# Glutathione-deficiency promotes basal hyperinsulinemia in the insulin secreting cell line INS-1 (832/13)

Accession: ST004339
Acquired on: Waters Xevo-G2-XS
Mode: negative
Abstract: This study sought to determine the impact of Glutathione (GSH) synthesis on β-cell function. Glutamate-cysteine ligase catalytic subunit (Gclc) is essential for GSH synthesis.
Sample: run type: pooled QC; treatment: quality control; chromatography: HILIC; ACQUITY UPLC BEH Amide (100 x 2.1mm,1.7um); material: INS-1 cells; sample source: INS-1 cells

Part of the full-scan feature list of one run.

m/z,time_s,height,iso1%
262.094,359,6.8e3,15
892.219,359,5.7e3,35
547.785,359,7.5e3,58
288.087,360,6.5e3,-
377.059,360,1.7e4,-
433.192,360,1.4e4,21
367.123,360,8.3e3,19
322.113,360,4.4e4,-
282.065,360,1.9e4,-
161.045,360,9.4e3,-
331.115,360,8.9e3,-
299.098,361,2.0e4,-
286.103,361,1.5e4,-
262.091,361,6.2e3,-
293.086,361,5.9e3,-
258.072,361,7.0e3,-
402.163,361,7.2e4,-
231.060,361,4.5e4,-
383.115,361,2.2e4,-
245.076,361,1.2e4,-
539.167,361,1.0e4,-
937.376,361,9.1e3,33
411.163,361,6.3e3,-
361.139,362,8.1e4,11
78.957,362,5.9e4,-
152.994,362,4.2e4,-
383.111,362,1.9e4,-
707.195,362,1.5e4,19
305.099,362,1.4e4,-
185.021,362,1.2e4,-
398.119,362,1.2e4,-
494.192,362,1.1e4,20
410.097,362,8.8e3,-
499.183,362,8.0e3,20
375.154,362,5.8e3,-
197.021,362,5.6e4,5
442.125,362,3.8e4,13
226.048,362,3.7e4,-
316.440,362,3.2e4,-
830.326,362,1.6e4,30
168.042,362,1.4e4,-
956.330,362,1.1e4,33
243.237,362,9.7e3,-
964.299,362,8.1e3,27
816.305,362,6.7e3,-
253.009,362,8.0e3,-
417.164,363,6.8e3,-
236.076,363,4.2e4,-
537.206,363,2.9e4,18
280.410,363,1.6e4,-
227.112,363,5.4e3,-
195.050,363,5.4e4,7
407.129,363,4.2e4,14
362.107,363,1.1e4,-
116.034,363,1.1e4,7
218.067,363,8.5e3,-
421.142,363,5.6e3,21
448.155,364,4.5e4,-
328.113,364,3.6e4,13
463.153,364,2.8e4,17
287.087,364,2.2e4,-
373.123,364,2.0e4,-
301.100,364,9.6e3,-
493.164,364,8.3e3,-
337.113,364,7.3e3,-
583.195,364,2.2e4,22
457.154,365,1.1e4,20
399.143,366,2.0e4,15
446.193,366,6.4e3,-
245.115,366,6.2e3,-
540.183,366,5.7e3,-
396.116,366,2.2e4,18
255.232,366,6.4e3,-
365.080,366,1.3e4,-
1180.967,366,8.1e3,109
419.182,366,5.5e4,16
489.194,366,2.1e4,25
214.071,366,1.4e4,-
418.185,366,1.2e4,-
408.160,366,9.3e3,20
498.192,366,7.3e3,24
526.154,367,1.9e4,17
406.119,367,1.7e4,-
379.100,367,1.6e4,13
581.222,367,1.3e4,26
608.790,367,8.6e3,72
248.970,367,8.0e3,-
172.956,368,2.6e4,9
196.994,368,9.3e3,14
374.085,368,8.8e3,19
131.082,368,6.4e3,-
232.925,368,5.8e3,-
154.945,368,1.4e4,-
307.114,369,6.0e3,-
182.022,369,2.3e4,6
230.040,369,6.2e3,-
333.059,369,5.6e3,-
367.107,369,1.3e4,-
506.135,369,9.7e3,23
225.061,369,7.4e3,-
